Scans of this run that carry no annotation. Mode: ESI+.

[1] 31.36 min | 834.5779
95.0779[6.20]
97.0968[5.49]
109.1028[12.77]
111.1142[13.38]
113.0556[7.17]
115.0781[4.60]
117.0902[14.48]
133.0850[49.63]
283.1810[5.71]
309.1859[6.81]
339.3257[13.12]
340.3250[5.14]
353.2116[5.24]
361.7159[5.06]
376.7866[6.31]
383.3476[9.77]
393.2072[8.24]
398.8149[7.92]
647.5110[4.82]
700.9260[4.99]
755.5372[10.66]
756.0428[5.99]
826.0635[13.44]
826.5633[32.84]
827.0662[29.00]
827.5679[16.52]
828.5676[9.99]
834.5739[100.00]

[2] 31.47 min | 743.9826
117.0966[7.79]
133.0862[12.26]
262.1326[14.25]
284.1442[8.39]
305.1366[3.96]
306.1549[6.16]
309.2736[14.34]
310.2853[9.54]
313.3152[10.11]
314.3050[4.17]
330.2408[3.84]
337.1765[3.78]
352.2380[6.04]
352.7398[6.95]
353.2288[7.64]
357.3318[13.95]
371.2341[3.74]
374.2519[4.74]
396.7692[3.96]
397.2409[9.30]
543.3797[4.02]
624.3494[5.10]
735.4739[14.73]
735.9703[14.07]
736.4657[10.87]
740.5457[4.08]
741.5312[9.63]
743.9844[100.00]

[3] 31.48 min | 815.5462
95.0788[65.41]
97.0666[54.11]
117.0893[63.90]
133.0855[60.90]
276.6996[44.35]
328.8665[44.35]
333.7024[46.61]
349.1769[50.36]
354.7108[45.11]
379.7772[69.19]
398.2810[45.86]
401.7780[45.86]
404.2897[42.10]
424.8219[58.65]
437.2427[100.00]
459.2980[63.12]
494.0456[45.11]
499.3417[68.41]
531.3542[53.36]
554.4065[76.70]
559.4004[55.62]
733.5197[60.15]
734.0098[67.63]
734.5257[70.69]
736.5103[43.60]
737.0277[42.85]
739.4468[43.60]
789.4200[42.10]

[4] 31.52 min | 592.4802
95.0845[23.94]
109.1054[10.76]
111.1123[6.49]
117.0843[8.81]
123.1185[7.51]
133.0842[24.21]
265.1517[10.21]
283.1832[14.66]
293.2777[8.44]
297.2784[7.33]
319.3002[7.89]
327.2010[58.35]
328.1957[15.86]
337.3088[24.87]
339.3076[7.14]
381.3382[13.92]
382.3309[5.84]
425.3680[8.72]
487.3643[5.57]
531.4529[7.79]
557.4155[6.03]
558.3448[5.38]
573.3957[7.70]
575.4489[100.00]
576.4586[47.49]
577.4500[9.00]
590.4107[12.81]
592.4724[31.45]

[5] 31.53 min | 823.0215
109.1010[100.00]
110.0869[26.76]
129.0870[30.57]
131.1049[37.57]
134.0988[33.13]
278.1943[38.21]
295.2966[49.05]
298.1717[32.50]
299.7307[33.76]
306.1563[30.57]
307.2686[31.20]
335.2640[28.03]
339.3243[70.07]
354.2339[31.84]
365.7561[31.84]
383.3531[55.42]
384.3466[33.76]
401.7902[26.76]
417.3739[27.39]
423.3141[62.40]
460.2953[30.57]
470.7855[28.03]
526.8889[29.93]
551.4694[32.50]
669.1608[28.66]
689.8929[29.93]
716.9788[36.94]
815.4847[36.94]

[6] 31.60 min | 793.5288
95.0816[9.22]
109.0957[9.33]
133.0959[13.18]
276.1446[12.60]
305.1517[10.38]
320.2776[8.28]
335.2529[7.47]
377.2159[6.88]
383.3372[8.28]
393.1969[7.70]
411.2799[12.95]
437.2410[11.44]
438.2321[7.47]
458.3052[12.13]
459.3159[6.88]
461.8999[6.54]
485.2791[6.88]
498.3676[6.88]
503.2937[7.12]
544.3588[8.17]
567.2874[6.54]
599.4476[8.64]
617.4047[8.17]
784.5272[6.88]
785.0059[17.27]
785.5266[10.50]
789.4697[12.02]
793.5251[100.00]

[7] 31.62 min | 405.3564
103.0824[74.27]
109.1132[58.58]
121.1184[51.43]
125.0971[64.29]
126.0358[55.72]
132.0673[24.29]
133.0790[48.57]
262.1515[39.99]
269.7023[14.29]
281.2405[51.43]
283.2667[81.44]
284.2692[54.31]
286.7407[21.43]
297.6757[15.72]
299.1527[51.43]
299.2520[65.75]
319.2169[25.71]
320.7311[14.29]
332.2343[48.57]
347.2939[58.58]
347.4257[45.71]
351.1889[38.57]
351.3072[54.31]
373.1348[45.71]
375.2278[71.41]
386.3195[57.17]
403.2964[100.00]

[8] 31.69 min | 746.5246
95.0824[5.67]
97.0969[5.35]
109.1009[7.10]
111.1163[7.89]
117.0889[8.98]
131.0699[4.12]
133.0856[36.45]
177.1134[3.66]
265.1650[5.36]
295.3020[3.95]
309.1909[3.90]
317.7010[3.96]
339.3260[11.16]
340.3274[4.37]
353.2158[3.83]
354.7863[5.39]
376.7950[6.20]
383.3476[10.07]
397.2394[3.90]
398.8076[4.59]
612.8784[7.84]
613.3825[4.96]
738.0089[34.47]
738.5142[26.17]
739.0130[19.78]
739.5126[4.26]
740.4902[4.77]
746.5228[100.00]

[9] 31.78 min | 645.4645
89.0556[7.76]
117.0893[28.05]
131.0724[7.76]
133.0854[100.00]
177.1122[12.24]
265.1649[15.60]
269.2844[7.48]
295.6934[7.95]
309.1915[16.67]
311.2369[7.10]
313.3080[43.16]
314.3165[9.82]
319.7634[6.65]
327.2061[7.43]
341.7752[12.48]
342.2776[11.22]
353.2183[16.67]
357.3361[30.59]
358.3414[8.14]
363.7871[9.74]
397.2422[14.76]
441.2713[7.76]
524.8276[8.71]
525.3269[8.55]
636.9497[29.17]
637.4535[17.36]
637.9532[10.82]
645.4613[22.58]

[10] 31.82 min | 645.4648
89.0561[7.51]
111.1172[6.82]
117.0899[24.61]
131.0692[7.81]
133.0849[100.00]
134.0910[5.49]
177.1143[10.67]
265.1639[13.66]
295.6912[6.20]
309.1896[14.58]
313.3091[33.76]
314.3123[6.96]
319.7631[5.96]
341.7756[9.91]
353.2199[11.33]
357.3358[28.05]
358.3426[6.07]
363.7905[6.70]
397.2402[10.57]
441.2736[6.08]
516.3141[7.42]
524.8259[11.26]
525.3282[5.47]
635.3809[6.21]
636.9485[25.05]
637.4525[20.19]
637.9528[8.45]
645.4663[26.34]

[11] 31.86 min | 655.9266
117.0867[45.85]
133.0843[48.14]
262.1281[75.34]
283.1685[44.41]
285.1406[31.81]
291.2163[25.22]
309.1919[45.00]
309.2889[71.92]
310.2828[47.00]
313.3095[100.00]
314.3093[40.70]
328.1872[24.93]
328.7470[26.07]
330.2399[25.51]
353.2478[29.81]
354.2045[25.22]
357.3295[49.85]
358.3374[25.51]
397.2427[51.03]
459.2820[48.71]
501.3550[29.52]
535.2997[46.41]
541.2644[27.51]
639.5161[35.52]
647.4191[85.40]
653.3762[33.52]
653.4993[49.85]
655.9313[75.05]

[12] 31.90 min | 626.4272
89.0563[5.82]
97.0975[5.23]
111.1141[5.60]
117.0902[22.24]
131.0706[7.23]
133.0853[100.00]
134.0907[6.62]
177.1161[11.80]
265.1649[8.36]
309.1942[8.00]
313.3096[21.55]
314.3134[7.10]
353.2158[7.51]
357.3361[14.81]
358.3383[6.45]
377.2152[4.39]
397.2440[7.15]
502.8069[4.80]
503.3127[5.63]
615.4438[9.69]
617.4133[4.10]
623.9553[6.60]

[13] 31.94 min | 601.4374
111.1143[11.00]
117.0899[29.10]
131.0733[8.70]
133.0860[100.00]
265.1642[32.67]
269.2823[13.09]
283.1720[16.60]
309.1897[34.94]
313.3081[62.50]
314.3109[13.94]
327.1946[14.64]
353.2145[34.03]
357.3343[54.25]
358.3360[18.21]
371.2241[8.45]
397.2450[16.58]
415.2526[9.37]
441.2755[12.72]
463.4071[8.48]
472.2908[16.86]
472.7879[11.61]
480.7962[9.84]
485.3033[8.48]
503.2982[9.26]
547.3342[10.53]
591.3553[20.74]
593.4190[12.28]

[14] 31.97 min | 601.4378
97.0986[10.27]
111.1159[10.81]
117.0893[25.27]
133.0857[100.00]
177.1127[8.12]
265.1641[28.30]
269.2812[9.14]
283.1768[9.29]
309.1894[30.59]
313.3096[54.83]
314.3161[14.36]
327.2010[9.75]
353.2171[31.32]
357.3347[51.17]
358.3363[17.20]
371.2267[8.92]
397.2410[21.09]
441.2783[12.05]
472.2938[16.99]
472.7848[7.85]
485.3031[11.05]
547.3314[8.78]
591.3622[12.82]
592.9218[9.05]
593.4239[13.05]

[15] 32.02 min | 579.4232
89.0560[9.57]
111.1140[8.05]
117.0915[28.76]
131.0694[9.57]
133.0847[100.00]
177.1145[8.26]
265.1636[13.04]
269.2831[10.62]
283.1741[15.65]
309.1874[25.27]
313.3079[56.79]
314.3138[7.37]
327.1978[11.51]
353.2163[32.76]
357.3324[35.79]
358.3379[10.60]
377.2126[9.48]
397.2433[19.19]
441.2697[13.01]
450.2789[10.02]
459.2798[9.76]
463.3956[8.70]
503.3114[8.42]
529.3120[8.56]
547.3303[18.02]
571.4103[7.75]

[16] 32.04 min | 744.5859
113.0551[0.62]
117.0874[1.02]
133.0845[0.98]
265.1611[1.38]
285.2301[0.95]
301.2746[2.51]
302.2570[0.92]
309.2003[1.86]
319.2778[0.68]
324.2184[0.68]
339.3212[0.81]
345.2979[0.76]
353.2273[0.65]
383.3435[0.65]
411.2525[1.05]
434.3491[0.68]
495.3905[0.60]
524.8282[0.61]
539.4274[0.71]
540.4321[0.61]
547.3128[1.07]
710.5861[1.44]
727.5452[0.83]
738.5035[0.80]
740.4536[0.87]
741.5677[1.12]
742.5095[1.11]
744.5811[100.00]

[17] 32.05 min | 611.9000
89.0528[49.73]
133.0963[47.14]
262.1277[40.41]
279.2297[39.38]
282.2658[53.37]
285.2682[32.13]
302.2518[30.57]
309.1936[45.07]
309.2785[100.00]
310.2832[53.37]
311.2876[89.65]
352.2381[27.47]
352.7338[31.08]
353.2273[65.28]
359.3369[32.64]
397.2586[44.56]
411.3658[85.50]
415.2495[72.56]
429.2698[31.08]
472.2857[35.74]
481.2354[38.33]
595.4661[48.71]
603.3756[46.63]
609.4435[32.13]

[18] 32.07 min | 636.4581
95.0813[23.96]
97.0973[22.22]
109.1016[18.10]
111.1144[27.37]
117.0910[49.98]
123.1145[13.49]
133.0852[100.00]
177.1190[9.84]
265.1656[16.16]
283.1734[13.05]
291.2190[17.66]
295.2968[11.25]
309.1963[25.05]
311.2902[11.69]
339.3267[28.20]
349.2528[10.68]
353.2166[27.81]
371.2341[13.27]
376.7954[10.22]
383.3493[26.66]
384.3578[10.71]
397.2392[21.86]
441.2768[11.83]
502.8085[11.55]
503.3132[14.88]
627.9458[22.75]
628.4558[15.15]
636.4555[18.40]

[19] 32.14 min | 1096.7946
111.1126[1.21]
113.0546[0.88]
115.0810[0.69]
117.0884[3.42]
131.0648[0.83]
133.0843[8.37]
134.0886[1.91]
313.3170[0.52]
636.4539[0.54]
1079.7574[2.60]
1080.7712[0.60]
1091.7729[0.53]
1096.7952[100.00]

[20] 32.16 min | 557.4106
89.0565[7.48]
97.0982[6.59]
111.1142[5.99]
117.0921[20.06]
131.0713[6.62]
133.0860[100.00]
177.1151[7.35]
265.1634[15.31]
269.2794[7.86]
283.1746[6.67]
309.1918[16.89]
313.3098[41.55]
327.1975[7.89]
353.2157[21.20]
354.2242[4.97]
357.3370[22.51]
371.2281[6.70]
397.2399[18.54]
398.2547[5.34]
419.3682[6.99]
428.2639[8.45]
441.2744[9.30]
463.3973[5.59]
485.2971[7.04]
503.3039[10.92]
504.3104[5.28]
529.3145[5.61]
547.3345[13.09]

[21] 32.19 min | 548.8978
296.3213[20.26]
298.3500[100.00]
299.3509[19.85]
546.5948[5.94]
547.3331[5.11]

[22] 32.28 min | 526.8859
120.0869[16.49]
131.0989[34.30]
257.2470[14.37]
271.2518[11.44]
275.2348[10.91]
284.1868[17.55]
302.2632[10.91]
306.2160[19.95]
307.2087[14.10]
315.2922[100.00]
316.2983[38.57]
317.3012[22.88]
319.2776[12.50]
327.2024[59.03]
328.2684[13.56]
373.3194[17.29]
393.2091[11.97]
438.2067[11.97]
438.4239[13.83]
473.1037[16.22]
493.3142[11.97]
507.4099[32.98]
508.4097[17.02]
509.3859[14.37]
511.5152[11.70]
523.6031[18.62]
524.6012[81.93]
525.3813[32.45]

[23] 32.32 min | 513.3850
89.0556[9.61]
97.0973[7.59]
111.1177[8.90]
117.0917[27.83]
133.0857[100.00]
134.0867[6.71]
177.1102[11.25]
265.1700[5.23]
283.1765[14.40]
309.1874[17.20]
313.3081[26.98]
314.3193[6.11]
327.2042[9.53]
333.1947[6.13]
353.2189[14.82]
357.3380[15.33]
377.2132[5.72]
384.2339[11.53]
397.2416[13.70]
415.2596[11.61]
419.3717[5.91]
459.2837[12.51]
460.2787[6.65]
471.1025[8.68]
473.0961[6.57]
485.2822[5.20]
503.3081[17.36]

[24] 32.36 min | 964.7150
89.0571[1.13]
111.1240[1.52]
115.0736[1.31]
117.0947[5.37]
118.0895[1.29]
133.0834[20.89]
134.0893[2.85]
175.1025[1.00]
177.1231[1.42]
313.3025[1.13]
314.3340[1.03]
353.2181[1.13]
357.3359[2.06]
358.3238[2.18]
375.7496[0.95]
397.2393[2.26]
430.2902[1.13]
441.2668[1.41]
617.3655[1.36]
947.6923[5.68]
948.6921[17.50]
949.6910[10.72]
950.6895[3.09]
957.9933[1.23]
960.3719[1.20]
960.6405[1.03]
960.9444[0.98]
964.7147[100.00]

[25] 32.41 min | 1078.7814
89.0574[1.31]
95.0774[0.58]
97.0965[0.66]
109.0956[0.74]
111.1191[0.82]
113.0531[0.72]
117.0893[2.38]
123.1146[0.62]
133.0847[9.57]
177.1088[1.01]
275.2806[0.54]
295.2917[0.94]
339.3050[0.89]
383.3550[0.85]
549.3992[0.65]
560.2514[0.74]
697.0292[0.57]
899.1069[0.59]
956.2811[0.68]
976.0771[0.56]
1036.7856[0.69]
1061.7603[1.55]
1062.0604[0.72]
1062.7421[0.89]
1071.8658[0.64]
1072.2343[0.54]
1073.1499[0.58]
1078.7830[100.00]

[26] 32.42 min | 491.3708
87.0403[19.53]
109.1020[17.58]
117.0864[29.30]
123.1154[26.95]
133.0885[100.00]
265.1538[22.27]
283.1716[47.66]
307.1797[25.39]
309.1905[75.39]
313.3025[43.75]
321.1653[23.05]
349.2203[19.92]
357.3268[58.59]
375.1842[18.75]
375.3392[21.88]
377.2057[19.92]
391.3452[17.58]
397.2194[40.23]
416.2545[25.78]
441.2758[18.36]
459.2851[72.27]
460.2870[22.66]
477.3769[38.67]
481.2622[44.14]

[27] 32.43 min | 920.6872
112.1138[12.40]
117.0969[22.25]
133.0790[10.42]
134.0869[31.84]
135.1104[13.53]
268.1662[14.37]
291.2413[11.27]
299.2552[10.71]
313.3620[10.99]
314.3137[13.53]
317.2019[10.42]
339.2853[12.12]
369.2671[12.12]
372.2347[10.71]
494.4073[10.99]
562.7906[12.67]
614.9161[10.42]
640.4849[10.71]
648.3008[13.81]
698.8047[13.81]
728.1783[16.05]
780.9962[13.81]
834.4321[14.93]
865.8492[15.21]
904.6782[44.21]
905.6566[100.00]
906.6650[29.30]
917.9396[10.42]

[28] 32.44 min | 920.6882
131.0704[7.72]
133.0850[34.45]
134.0892[7.13]
141.1530[7.32]
221.1277[9.50]
271.3091[9.50]
283.2721[7.53]
313.3113[21.00]
343.1916[8.12]
357.3360[33.47]
358.3391[27.12]
373.2096[9.70]
379.7799[12.08]
421.3531[7.53]
516.3400[10.30]
526.8855[9.11]
577.4392[7.32]
596.4623[8.12]
663.2206[8.32]
732.6677[8.12]
772.5602[7.53]
786.7030[8.72]
904.6516[22.38]
905.6582[100.00]
906.6650[50.68]
917.5357[8.51]
918.7265[9.11]
920.6814[16.83]

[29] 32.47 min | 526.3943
89.0546[12.05]
95.0829[14.16]
97.0962[27.08]
109.0991[18.69]
111.1160[28.39]
117.0891[8.56]
123.1238[8.38]
131.0713[9.58]
133.0844[100.00]
177.1081[14.89]
265.1605[15.73]
283.1742[21.28]
285.2791[24.35]
309.1879[28.27]
327.2014[31.40]
329.3094[12.05]
339.3271[13.50]
353.2225[16.21]
371.2263[18.20]
383.3489[15.06]
384.2224[12.12]
397.2334[21.46]
459.2794[35.25]
503.3058[39.55]
507.4091[13.09]
520.3237[14.05]
523.5999[47.51]
524.5897[13.20]

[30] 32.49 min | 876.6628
117.0916[8.40]
128.1376[5.20]
133.0897[11.29]
134.0829[5.64]
314.3205[5.31]
329.2576[5.09]
352.7562[5.31]
355.2206[5.09]
357.3469[12.39]
358.3286[9.84]
389.3033[4.64]
471.1082[100.00]
472.0887[14.60]
485.2991[7.30]
590.3892[4.64]
613.3173[4.87]
637.4174[4.87]
639.5189[5.64]
640.3183[4.64]
704.4446[4.98]
704.9296[6.63]
759.1695[5.09]
855.9227[4.76]
859.6063[6.86]
860.6368[54.30]
861.6459[40.70]
862.6949[11.06]
876.6503[13.61]

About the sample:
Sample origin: Bacteria (unidentified marine isolate)
MS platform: micrOTOF-Q II
Study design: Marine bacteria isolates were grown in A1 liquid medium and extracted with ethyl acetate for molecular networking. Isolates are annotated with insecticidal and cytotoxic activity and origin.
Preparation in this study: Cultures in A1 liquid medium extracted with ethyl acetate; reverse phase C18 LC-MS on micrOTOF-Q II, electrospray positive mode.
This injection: material: bacterial culture extract; insecticidal activity class: C; extract: ethyl acetate; method: C18 reverse phase, ESI positive, micrOTOF-Q II; medium: A1 liquid medium
Project: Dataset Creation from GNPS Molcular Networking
